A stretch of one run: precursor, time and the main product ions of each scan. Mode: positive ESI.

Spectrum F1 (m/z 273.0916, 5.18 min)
major (over 40%):
128.9586	129.9566	254.9181	255.8799
moderate (10 to 40%):
83.9401	146.9485
minor (up to 10%):
144.0748	226.9088

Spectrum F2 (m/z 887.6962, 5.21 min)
major (over 40%):
310.3054	736.5961	754.4384	780.4514	798.5931	869.5541
moderate (10 to 40%):
394.3600	700.1867	718.6794	762.5284	797.7632
minor (up to 10%):
445.2380	479.4975	496.4833	613.9888	682.5303	712.7255	725.4884	727.5374	735.4207	737.6911	746.3714	755.7263	761.5519	781.3651	799.7911	868.5729	870.5131

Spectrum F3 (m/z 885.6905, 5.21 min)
major (over 40%):
310.3582	752.5146	778.4693	796.5143	867.5810
moderate (10 to 40%):
376.2133	394.2561	478.4337	698.4584	716.6339	734.6898	742.4924	760.3997	770.6427	797.3697
minor (up to 10%):
395.1998	534.3872	606.3126	682.7409	706.7482	724.3555	725.1411	726.5367	735.7410	849.4925	868.5268

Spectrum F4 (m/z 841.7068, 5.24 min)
major (over 40%):
805.4877	823.4554
moderate (10 to 40%):
296.2522	380.2980	787.5327
minor (up to 10%):
680.5162	716.8543	824.5602

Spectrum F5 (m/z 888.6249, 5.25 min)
major (over 40%):
310.3179	736.6148	754.6022	755.5837	780.5535	798.5493	799.6170	869.5729
moderate (10 to 40%):
394.2961	718.6085	737.6298	762.4713	781.6183	851.5820	870.6212
minor (up to 10%):
311.2935	316.1781	358.1771	683.3723	700.6063	701.6035	726.6309	744.3765	745.5958	763.2970	800.6959	833.4765	852.7510

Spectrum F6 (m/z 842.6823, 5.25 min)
major (over 40%):
805.5374	823.6050	824.4986
moderate (10 to 40%):
296.2578	380.3181	806.6065
minor (up to 10%):
297.1687	381.3411	680.5078	698.4267	787.5242

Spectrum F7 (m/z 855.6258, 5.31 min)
major (over 40%):
819.4962	837.5119
moderate (10 to 40%):
310.3290	394.3099	801.6006	838.5912
minor (up to 10%):
694.3321	712.6485	836.3339

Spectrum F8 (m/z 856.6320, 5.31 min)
major (over 40%):
837.5798	838.5107
moderate (10 to 40%):
310.3115	394.3200	801.6039	819.5479	820.6495
minor (up to 10%):
311.3470	395.4198	694.5480	712.5746

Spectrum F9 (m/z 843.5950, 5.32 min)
major (over 40%):
806.5316	824.5115
moderate (10 to 40%):
296.2869	380.3693	381.3311	807.5090	825.5097
minor (up to 10%):
297.2921	699.6299	717.4711	788.4667

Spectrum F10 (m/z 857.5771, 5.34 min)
major (over 40%):
820.5225	838.5366
moderate (10 to 40%):
310.1987	311.2830	394.3837	395.4071	802.5321	821.4854	839.5861
minor (up to 10%):
695.5735	713.6151

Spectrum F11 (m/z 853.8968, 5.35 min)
major (over 40%):
478.2712	835.4818
moderate (10 to 40%):
310.2635	692.3987	710.5920	817.4637	836.4973
minor (up to 10%):
394.3157	442.6921	479.7212	728.5561	799.6487

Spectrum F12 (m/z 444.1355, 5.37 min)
major (over 40%):
408.3011	426.2523
moderate (10 to 40%):
273.2130	390.2727
minor (up to 10%):
155.8578	171.1131	199.2393	234.2041	236.9781	258.1820	262.3065	283.1613	284.2180	294.1408	296.1417	302.0046	309.3334	313.9264	316.2282	320.1554	322.1243	334.1338	344.8682	355.9906	384.4091

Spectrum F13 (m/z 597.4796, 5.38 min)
major (over 40%):
431.2849
moderate (10 to 40%):
405.4540	432.2823
minor (up to 10%):
396.2623	413.3586

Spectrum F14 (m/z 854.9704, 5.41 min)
major (over 40%):
837.5989
moderate (10 to 40%):
310.3271	394.3728	819.5703	836.5283
minor (up to 10%):
478.4492	479.4825	694.6094	712.7493	730.4813	801.5924	818.3809	835.4438

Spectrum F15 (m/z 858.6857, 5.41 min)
major (over 40%):
822.4723	839.6812	840.5911
moderate (10 to 40%):
311.2922	821.6180
minor (up to 10%):
310.1721	396.4393	678.5820	694.7260	695.3743	731.9782	804.6198	820.4756	838.5743	841.6015

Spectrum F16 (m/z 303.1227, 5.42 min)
major (over 40%):
285.0117
moderate (10 to 40%):
144.9538	286.0031
minor (up to 10%):
99.0515	146.0859	163.0127	258.0595

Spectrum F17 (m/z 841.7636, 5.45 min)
major (over 40%):
823.5543
moderate (10 to 40%):
296.2682	805.6159	822.1401	822.9398	824.6749	836.4674
minor (up to 10%):
380.4100	534.1180	582.4514	714.4030	766.4783	779.5387	787.5209	792.9000	806.5869

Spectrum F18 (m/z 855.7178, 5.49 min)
major (over 40%):
837.4653
moderate (10 to 40%):
310.3411	394.2667	780.6157	819.5924	836.4326
minor (up to 10%):
478.4614	694.7079	736.7421	762.5052	800.9417	801.7712	838.4322

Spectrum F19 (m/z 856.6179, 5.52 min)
major (over 40%):
837.5341	838.4589
moderate (10 to 40%):
310.3187	394.2849	780.4303	781.4909	819.4526
minor (up to 10%):
478.4345	718.6718	736.5721	744.6966	762.6227	820.4808

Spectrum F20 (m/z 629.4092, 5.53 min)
major (over 40%):
610.2662	611.3146
moderate (10 to 40%):
596.2904
minor (up to 10%):
597.2386

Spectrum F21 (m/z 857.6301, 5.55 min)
major (over 40%):
782.4998	838.5172
moderate (10 to 40%):
310.2332	394.2510	720.6134	738.6260	764.5507	839.4334
minor (up to 10%):
731.5894	746.6146	802.6529	820.6426	821.5076

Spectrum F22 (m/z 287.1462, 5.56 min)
major (over 40%):
128.9635	130.0230	269.2314	270.0557
moderate (10 to 40%):
147.0250
minor (up to 10%):
83.0198	158.1512	240.8352

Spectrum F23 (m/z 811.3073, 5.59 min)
major (over 40%):
775.2820	793.3445
moderate (10 to 40%):
266.3144	366.3042	464.1154	649.5676	685.6953	695.2981	792.4590	794.0093
minor (up to 10%):
380.0568	522.5941	524.9435	666.8245	721.2673	757.8537	776.9803

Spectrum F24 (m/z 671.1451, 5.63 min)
major (over 40%):
224.0299	446.9563
moderate (10 to 40%):
447.9182
minor (up to 10%):
225.0073	267.2402	430.0587	464.8414

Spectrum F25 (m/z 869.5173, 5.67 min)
major (over 40%):
478.3779	718.6547	736.5755	762.4465	780.5252	851.4646
moderate (10 to 40%):
310.2403	394.4036	744.4175	779.9078
minor (up to 10%):
310.9735	460.4108	682.8802	699.8594	700.6571	701.2772	726.3241	833.6590

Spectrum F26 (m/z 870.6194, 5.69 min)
major (over 40%):
310.2213	478.3599	736.7354	780.5098	781.5877	851.4488
moderate (10 to 40%):
311.2899	394.3450	460.2889	479.4009	700.6721	718.5354	737.7435	744.3585	762.6645	763.5417	852.5226
minor (up to 10%):
588.2571	682.5125	683.7641	702.5130	710.8486	719.5862	726.4142	745.2441

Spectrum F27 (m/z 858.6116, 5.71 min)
major (over 40%):
706.6050	724.5891	768.4625	769.5159	839.5241
moderate (10 to 40%):
380.3019	688.5870	714.5472	725.6460	732.5074	750.5964	751.5164	840.5927
minor (up to 10%):
297.3254	344.1442	381.1473	396.4086	670.4796	689.7018	704.6697	707.9605	715.6865	733.4905	812.7744	816.6387	819.7261	821.6008	848.7465

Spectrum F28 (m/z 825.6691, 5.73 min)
major (over 40%):
789.4818	807.5511
moderate (10 to 40%):
296.2207	380.3140	806.7856
minor (up to 10%):
664.4657	682.6661	700.6368	771.5600	808.4001

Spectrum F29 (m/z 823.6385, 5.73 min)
major (over 40%):
805.4622
moderate (10 to 40%):
296.1771	464.3447	787.5123
minor (up to 10%):
380.4215	680.5209	698.3439

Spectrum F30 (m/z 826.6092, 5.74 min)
major (over 40%):
807.5811	808.5757
moderate (10 to 40%):
296.2951	380.3306	682.6711	789.6042	790.5741
minor (up to 10%):
297.3618	381.4253	700.5959	771.5197

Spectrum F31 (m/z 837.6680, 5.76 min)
major (over 40%):
819.4518
moderate (10 to 40%):
478.3736	801.4678
minor (up to 10%):
310.1870	676.5320	694.6671	712.5849	820.6053

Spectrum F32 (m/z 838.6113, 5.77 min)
major (over 40%):
478.4241	819.5403	820.4947
moderate (10 to 40%):
694.6078	801.5654
minor (up to 10%):
310.2745	394.4050	479.3991	802.5127

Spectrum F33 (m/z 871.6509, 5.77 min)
major (over 40%):
310.3322	720.5317	738.6074	746.5109	782.5943	853.5309
moderate (10 to 40%):
394.3427	702.6355	763.9665	764.6205	781.7369	854.5613
minor (up to 10%):
451.9504	461.1500	568.6595	603.7396	679.4832	700.4888	710.6995	722.1399	728.5147	739.7020	745.3091	780.6381	801.8591	835.6268	852.3779

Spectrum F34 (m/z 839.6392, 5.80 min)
major (over 40%):
820.5264	821.4947
moderate (10 to 40%):
310.2800	394.3869	478.4246	479.4768	802.5828	803.6179
minor (up to 10%):
240.2808	395.4074	480.3904	696.6391	713.5344	784.3770

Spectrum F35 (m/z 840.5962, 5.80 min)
major (over 40%):
821.6170	840.5941
moderate (10 to 40%):
310.3456	394.3445	696.6053	803.6200	822.6295
minor (up to 10%):
311.2765	395.4388	678.8393	714.8060	785.6794	804.5191

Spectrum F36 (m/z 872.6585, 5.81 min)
major (over 40%):
310.3058	720.6131	738.5976	782.5331	783.5001	853.4686	854.6562
moderate (10 to 40%):
311.2350	394.3006	702.5580	721.6507	728.6093	739.6010	746.5567	747.6813	764.4139	765.6048	829.5779	835.5775	836.5452
minor (up to 10%):
322.3593	642.8644	684.4763	699.5549	703.6904	710.3525	775.6176	817.6274

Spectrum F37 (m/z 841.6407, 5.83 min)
major (over 40%):
822.7206	823.5436
moderate (10 to 40%):
310.2809	311.2774	394.3646	395.4060	804.5124	805.5468
minor (up to 10%):
697.7402	698.6277	715.3728	787.4022

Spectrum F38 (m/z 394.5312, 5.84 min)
major (over 40%):
310.2231
moderate (10 to 40%):
240.1357	241.1299
minor (up to 10%):
274.2088	292.1723	376.2716

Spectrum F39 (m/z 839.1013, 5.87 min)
major (over 40%):
821.5524
moderate (10 to 40%):
310.3528	394.3424	803.5416	820.7314
minor (up to 10%):
478.3943	479.3963	678.6251	696.7739	714.5816	767.6429	785.4869	793.8459	802.8889

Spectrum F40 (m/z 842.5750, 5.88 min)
major (over 40%):
823.5513
moderate (10 to 40%):
805.5283	824.5338
minor (up to 10%):
310.0547	311.3096	394.3282	395.4359	787.5630

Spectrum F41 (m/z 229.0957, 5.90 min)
major (over 40%):
193.0107	210.9626
moderate (10 to 40%):
175.0345
minor (up to 10%):
129.0398	151.1092	154.9480	169.0295

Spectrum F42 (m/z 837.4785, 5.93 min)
major (over 40%):
478.4498	819.4717
minor (up to 10%):
310.2748	394.3508	628.2775	673.4342	712.6313	721.5436	793.6609	801.4761	818.7281	820.3855

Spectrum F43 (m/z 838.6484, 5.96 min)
major (over 40%):
819.4579	820.5349
moderate (10 to 40%):
478.5518	695.4711	712.5499	783.6817	821.7032
minor (up to 10%):
241.1795	242.0145	310.3661	425.4814	479.8638	572.0692	660.1317	783.0327	801.5069

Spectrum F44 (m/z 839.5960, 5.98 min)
major (over 40%):
820.7407	821.6039
moderate (10 to 40%):
310.2297	696.5499	803.6157
minor (up to 10%):
311.3434	378.3659	394.3654	395.2220	479.3283	683.8077	693.6820	713.7609	718.2894	785.5685	806.6469

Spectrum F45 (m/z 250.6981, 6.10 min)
major (over 40%):
209.7616
moderate (10 to 40%):
208.4409	227.4719
minor (up to 10%):
156.5230	166.2370

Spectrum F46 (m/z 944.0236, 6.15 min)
major (over 40%):
796.9821
moderate (10 to 40%):
441.1866	599.2029	605.0559	617.0432	780.9823
minor (up to 10%):
423.0991	616.2197	763.2198	780.3204	924.6686

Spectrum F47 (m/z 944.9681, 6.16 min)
major (over 40%):
618.0280	797.9254
moderate (10 to 40%):
269.7517	440.9307	599.9898	606.0410	617.2045	781.9022	926.0784
minor (up to 10%):
553.2446

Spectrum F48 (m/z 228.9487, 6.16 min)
major (over 40%):
193.1281	210.9340
minor (up to 10%):
99.0336	112.9018	154.8724	191.8162	197.1113

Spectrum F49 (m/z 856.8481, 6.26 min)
major (over 40%):
825.1830
moderate (10 to 40%):
516.4925	761.2431
minor (up to 10%):
310.1619

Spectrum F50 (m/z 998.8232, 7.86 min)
major (over 40%):
962.4329
moderate (10 to 40%):
341.1324	354.9405	502.5375
minor (up to 10%):
371.2462	428.8432	906.1044	920.3921	935.4486	946.8276

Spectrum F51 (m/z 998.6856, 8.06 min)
major (over 40%):
355.0434	961.9717	962.6598	979.5112
moderate (10 to 40%):
281.1065	429.2447	502.8944	569.3928	576.7542	592.8192	724.5947	805.3578
minor (up to 10%):
862.2649	919.1642

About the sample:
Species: Streptomyces sp.
Mass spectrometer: LCQ Fleet
Study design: Streptomyces sp. ID38640 was cultured and analysed by LC-MS to profile its secondary metabolites, including pseudouridimycin, lydicamycin, ectoine, nocardamine and ulleungdin. Samples include cell extracts and supernatant at two time points.
Medium: M8
Strain: ID38640
Time: 24 h
Title: Streptomyces sp. ID38640 with associated metabolites
